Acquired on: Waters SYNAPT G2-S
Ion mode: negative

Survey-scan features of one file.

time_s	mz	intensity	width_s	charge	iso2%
94	301.097	7.3e2	7	-	-
94	300.118	6.2e2	5	-	-
94	598.242	5.9e2	6	-	-
94	279.070	4.6e2	3	-	-
95	220.976	4.1e3	6	-	-
95	162.023	3.9e3	5	-	-
95	293.032	2.0e3	3	-	-
95	354.081	1.9e3	4	-	-
95	275.022	1.8e3	4	-	-
95	310.121	6.9e2	5	-	-
95	264.079	6.1e2	13	-	-
95	290.030	5.9e2	5	-	-
95	557.218	5.6e2	3	-	-
95	221.001	5.5e2	7	-	-
95	241.979	4.6e2	7	-	-
96	237.090	2.6e3	3	-	-
96	234.991	2.3e3	5	-	-
96	359.060	1.4e3	3	-	-
96	128.071	9.1e2	15	-	-
96	381.046	6.4e2	8	-	-
96	471.092	2.5e2	6	-	-
97	244.082	4.5e3	6	-	-
97	184.061	2.2e3	4	-	-
97	271.989	1.8e3	9	-	-
97	116.071	1.3e3	4	-	-
97	497.110	1.2e3	9	-	-
97	307.989	1.1e3	5	-	-
97	390.113	1.0e3	5	-	-
97	323.096	7.2e2	9	-	-
98	267.072	4.2e3	8	-	-
98	239.066	2.1e3	4	-	-
98	418.125	1.7e3	8	-	-
98	452.080	1.3e3	6	-	-
98	245.023	1.3e3	7	-	-
98	375.127	1.1e3	6	-	-
98	445.130	1.1e3	6	-	-
98	178.052	1.0e3	5	-	-
98	757.242	7.3e2	7	-	-
98	127.040	6.8e2	4	-	-
98	285.107	6.2e2	7	-	-
